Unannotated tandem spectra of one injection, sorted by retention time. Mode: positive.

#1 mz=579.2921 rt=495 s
579.285 14
301.139 100

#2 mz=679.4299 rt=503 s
679.431 100
663.446 3
662.441 2
623.366 33
607.378 1
581.531 2
567.302 30
511.240 59
455.176 10
399.118 2

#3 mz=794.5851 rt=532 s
794.588 100
777.653 2
699.276 5
699.256 3
609.575 5
605.547 7
521.411 1
495.404 12
493.385 19
132.138 24

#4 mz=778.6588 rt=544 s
778.654 98
761.655 4
761.625 8
743.619 100
725.616 5
710.369 5
473.325 22
461.289 7
237.041 4
221.048 15

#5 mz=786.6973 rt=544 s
786.696 100
699.500 7
601.512 14
579.542 8
579.521 11
207.998 26
88.112 7

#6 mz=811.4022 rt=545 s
811.406 100
794.513 2
751.446 1
709.379 29

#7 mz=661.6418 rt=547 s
661.633 8
644.636 7
627.587 2
626.613 100
625.608 2
579.294 3
383.145 4
360.352 8
346.333 6
301.140 3

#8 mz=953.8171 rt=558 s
953.823 16
906.636 12
893.630 7
893.489 6
846.544 9
675.661 27
640.629 100
279.159 29
205.083 10
149.022 8

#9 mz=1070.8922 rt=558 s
1070.892 90
1010.772 2
681.626 2
680.619 89
680.468 1
663.436 2
413.264 100
411.955 1

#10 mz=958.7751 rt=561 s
958.771 48
680.620 100
679.616 2
663.454 3
301.140 24

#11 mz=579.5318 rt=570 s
579.535 42
301.140 100

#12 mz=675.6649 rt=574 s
675.662 16
658.633 2
640.627 100
397.293 2
360.352 13

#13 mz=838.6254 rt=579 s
838.621 100
803.578 1
791.550 19
778.578 1
773.543 22
761.503 34
549.311 1
537.272 1
521.271 2
521.250 1

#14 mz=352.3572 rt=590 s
352.357 100
335.269 1
279.093 3
88.113 1
86.097 1
74.098 76

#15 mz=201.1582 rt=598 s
201.158 92
183.978 26
160.039 17
159.971 100
159.114 17
142.035 28
118.941 14
100.958 29
98.976 57
88.110 16

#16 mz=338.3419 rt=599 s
338.344 81
321.310 13
296.198 5
279.161 9
254.176 5
205.086 8
149.024 12
60.083 27
60.066 21
59.063 100

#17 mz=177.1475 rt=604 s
160.118 21
159.030 26
159.017 24
149.024 48
135.966 25
134.102 23
121.030 21
119.029 29
98.976 100
59.051 94

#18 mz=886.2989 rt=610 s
886.294 100
614.895 2
613.889 26
612.887 2
582.839 4
581.834 49
580.828 4

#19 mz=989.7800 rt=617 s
989.784 100
908.528 4
445.116 12
429.088 11
372.101 6
371.101 25
356.070 6
355.070 25
341.017 8
281.050 8

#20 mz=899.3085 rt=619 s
899.304 100
613.891 2
612.883 5
611.877 8
610.873 9
597.863 4
596.856 10
595.850 17
594.844 15
593.837 1

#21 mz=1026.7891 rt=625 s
1026.787 100
949.613 4
613.893 5
445.116 10
429.085 11
372.101 6
371.099 26
355.067 21
341.014 6
281.050 8

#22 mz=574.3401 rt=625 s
574.344 4
296.189 3
279.159 100
205.085 36
149.023 43

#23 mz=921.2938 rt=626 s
921.305 100
918.365 1
633.857 1
632.854 1
617.904 1
616.901 18
615.898 20
614.895 13
613.891 4
612.886 1

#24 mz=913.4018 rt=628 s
910.412 2
614.895 2
613.891 16
612.883 35
611.878 57
610.872 83
609.866 100
608.859 84
607.851 9

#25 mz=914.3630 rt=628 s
911.414 2
614.896 3
613.890 21
612.883 47
611.878 79
610.872 100
609.865 91
608.856 11

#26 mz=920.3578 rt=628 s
917.409 2
616.899 6
615.898 100
614.895 88
613.891 38
612.889 3

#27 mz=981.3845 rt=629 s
981.385 35
923.305 100
922.297 18
921.316 4
921.287 6
921.241 2
634.872 3
429.084 2
281.039 3
88.115 3

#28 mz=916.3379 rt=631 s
916.339 100
913.413 1
614.894 2
613.891 14
612.885 35
611.879 39
610.870 4

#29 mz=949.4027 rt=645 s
949.401 100
946.232 3
889.427 2
889.355 1
743.448 1
645.972 2
645.950 8
644.945 22
613.897 9
612.895 11

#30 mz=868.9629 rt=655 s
866.046 3
581.540 98
580.537 100
579.534 49
578.686 1
254.256 2
253.252 2

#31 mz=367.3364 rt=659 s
367.336 52
322.307 2
285.258 1
243.209 1
215.177 1
175.149 1
161.132 3
147.116 2
89.116 36
88.113 100

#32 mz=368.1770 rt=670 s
368.174 25
351.239 5
266.156 2
229.192 2
222.938 2
180.982 3
101.058 3
90.115 4
89.115 53
88.112 100

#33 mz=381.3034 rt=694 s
280.160 1
149.024 1
103.131 41
102.128 100
60.083 3

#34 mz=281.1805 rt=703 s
207.090 25
206.088 9
205.085 5
151.028 100
150.025 88
149.023 55
123.032 2
122.034 3
121.029 4
93.034 1

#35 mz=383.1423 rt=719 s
383.144 12
301.218 1
301.141 100

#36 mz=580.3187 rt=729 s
302.144 100
301.140 99

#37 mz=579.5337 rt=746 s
579.534 14
301.141 100

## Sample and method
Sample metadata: run type: standard; material: lipid standard mixture; method: positive mode QTOF lipidomics
Data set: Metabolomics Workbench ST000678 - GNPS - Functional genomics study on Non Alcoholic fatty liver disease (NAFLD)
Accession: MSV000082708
